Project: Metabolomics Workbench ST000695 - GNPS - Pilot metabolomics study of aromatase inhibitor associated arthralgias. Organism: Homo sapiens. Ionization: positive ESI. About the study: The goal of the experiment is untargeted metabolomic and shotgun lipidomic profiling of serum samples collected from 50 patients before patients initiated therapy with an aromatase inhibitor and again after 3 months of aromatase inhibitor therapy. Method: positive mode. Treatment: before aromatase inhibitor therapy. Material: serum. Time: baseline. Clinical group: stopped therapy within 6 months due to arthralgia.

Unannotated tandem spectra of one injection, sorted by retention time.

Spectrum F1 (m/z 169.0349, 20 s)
151.999 64
151.032 12
151.014 3
141.032 100
126.023 43
124.001 10
98.028 23
96.014 25
70.038 19
69.005 13
55.037 19
53.012 12

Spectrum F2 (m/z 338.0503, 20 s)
285.046 16
283.053 5
232.042 7
230.047 6
179.040 95
177.044 100
105.090 4
90.062 4
88.064 19
73.035 4
71.039 17

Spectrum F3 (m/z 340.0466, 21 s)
287.044 12
285.049 6
234.042 4
232.043 4
181.038 35
179.041 100
177.044 36
90.061 7
88.065 11
73.036 8
71.039 14

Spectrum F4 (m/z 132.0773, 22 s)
132.077 100
114.067 4
90.056 40
87.056 1
86.098 16
69.083 2
58.068 6

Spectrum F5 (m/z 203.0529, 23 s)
203.052 100
120.966 93
104.990 7
96.923 11

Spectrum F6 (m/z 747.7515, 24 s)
718.843 68
698.396 67
578.919 49
508.783 35
496.891 11
482.923 45
472.842 67
468.775 33
448.808 22
332.900 37
316.923 100
300.951 44
294.877 26
293.876 35
288.805 17
276.910 25
268.823 25
254.854 16
234.921 8
234.912 23
218.948 8
136.940 64
114.893 16
112.898 11

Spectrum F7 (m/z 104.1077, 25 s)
104.110 100
60.083 23
59.080 2
58.068 31

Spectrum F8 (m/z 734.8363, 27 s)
734.840 100
685.918 9
652.843 9
636.866 26
636.829 13
578.916 9
578.900 10
570.823 12
555.086 8
554.860 32
554.838 8
538.891 6
480.932 6
472.889 6
472.867 14
472.848 6
456.875 42
414.905 7
398.923 10
374.861 10
316.919 18
300.946 11
292.876 35
276.902 9
218.942 20
210.866 11
136.938 8
112.897 5

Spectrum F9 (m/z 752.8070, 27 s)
752.797 100
703.880 17
654.844 12
654.819 27
580.893 8
572.833 17
572.820 15
570.831 19
556.851 30
556.831 8
554.834 19
490.824 21
480.945 11
474.850 53
472.850 31
416.891 7
398.924 21
392.912 19
318.915 37
316.910 9
310.854 23
294.870 61
292.875 46
284.982 8
278.899 8
218.943 12
138.935 8
136.940 26

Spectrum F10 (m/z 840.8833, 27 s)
840.884 100
742.901 41
676.906 3
676.872 9
660.901 36
644.965 4
644.937 5
644.915 4
594.880 6
578.903 46
562.930 47
562.768 4
546.962 8
538.823 4
496.900 22
480.925 52
464.948 19
414.898 3
398.928 21
382.946 8
332.891 5
316.919 53
300.946 42
284.974 8
234.916 4
218.942 16
202.967 3
136.940 8

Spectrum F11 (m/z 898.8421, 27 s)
898.839 100
800.874 24
800.849 10
800.813 18
718.868 21
718.841 8
702.874 7
636.864 3
620.897 26
620.829 8
578.894 13
562.927 10
554.861 17
538.894 5
538.875 18
480.933 10
464.937 5
456.898 7
440.902 14
414.890 9
398.921 6
332.898 7
316.922 20
316.910 6
300.945 21
292.879 14
234.913 6
218.951 3

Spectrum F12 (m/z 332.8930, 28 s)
332.892 25
234.917 94
136.940 100

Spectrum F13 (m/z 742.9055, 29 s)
742.915 8
742.903 51
660.909 22
644.938 43
644.922 21
578.917 41
578.892 34
562.935 100
546.961 33
480.944 12
480.916 6
464.958 18
464.945 36
425.134 23
398.928 62
382.945 16
316.928 20
308.838 10
300.945 70
234.913 6
218.950 4
218.938 17
136.940 13

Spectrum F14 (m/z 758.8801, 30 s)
758.889 100
660.885 12
594.862 84
578.919 33
578.894 36
562.942 22
480.926 38
464.794 5
382.954 18
316.921 53
300.948 49
234.914 11
184.068 3
136.938 22

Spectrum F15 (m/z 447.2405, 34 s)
447.239 100
430.194 4
429.187 3
368.872 2
365.051 3
364.951 1
348.972 1
347.147 1
222.954 1
136.939 1
133.063 4
129.058 1
120.092 1
106.076 1
61.065 1
60.066 6
59.063 20

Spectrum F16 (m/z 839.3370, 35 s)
839.339 11
453.167 100
425.136 27

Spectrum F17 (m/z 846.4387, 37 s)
846.438 15
432.236 39
415.210 100
281.138 7
135.080 3
119.086 11

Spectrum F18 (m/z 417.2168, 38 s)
417.217 100
283.145 2
282.142 2
136.084 3
135.081 6
133.065 2
121.093 12
120.090 49
119.086 70
91.055 2

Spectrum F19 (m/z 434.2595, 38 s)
417.216 100
416.212 4
283.143 7
282.142 5
137.086 4
136.084 11
135.080 15
121.092 6
120.089 26
119.086 41
107.085 4

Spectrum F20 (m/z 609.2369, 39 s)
609.240 38
195.035 100
116.967 8

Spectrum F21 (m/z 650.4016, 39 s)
650.409 100
456.168 26
455.165 4
437.184 7
437.176 3
432.237 42
415.213 62
397.193 7
387.178 5
299.139 6
281.141 4
236.197 6
219.174 96
135.082 9
119.086 16

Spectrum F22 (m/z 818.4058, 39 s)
818.409 18
432.236 47
415.210 100
404.205 12
387.181 22
281.137 5
119.085 10

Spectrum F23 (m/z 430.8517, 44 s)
415.216 47
413.209 13
413.196 50
395.307 6
395.181 19
281.148 16
279.118 88
261.111 5
237.082 25
216.121 19
195.037 26
195.024 9
151.076 12
135.080 34
133.066 62
119.085 100
116.963 7
111.046 30
107.089 13
98.982 6
81.030 4

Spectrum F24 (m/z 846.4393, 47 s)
846.439 10
432.237 31
415.210 100
281.138 6
119.086 9

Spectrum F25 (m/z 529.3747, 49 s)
520.898 16
520.869 73
512.415 24
512.207 8
473.154 48
469.172 100
416.221 16
416.203 7
415.208 7
409.179 22
393.279 14
133.086 12
119.084 23
115.079 8
114.896 19
114.062 4
103.075 4
100.114 21
89.064 10

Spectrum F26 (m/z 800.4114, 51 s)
800.405 20
432.237 30
415.210 100
386.206 27
369.182 53
313.118 15
281.140 6
119.087 11

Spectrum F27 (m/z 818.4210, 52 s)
818.423 20
801.403 3
432.237 13
415.211 41
404.219 27
387.192 100
331.128 14
281.139 3
119.085 5

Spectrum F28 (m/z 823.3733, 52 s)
823.375 43
455.168 8
454.169 5
453.167 8
438.191 3
437.192 100
409.171 25

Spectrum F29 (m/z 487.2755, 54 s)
487.275 100
271.031 1
73.079 1
59.064 15

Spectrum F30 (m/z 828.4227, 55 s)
828.417 10
460.269 22
432.236 10
415.210 29
414.227 100
397.200 83
263.128 17
217.120 3
119.087 15
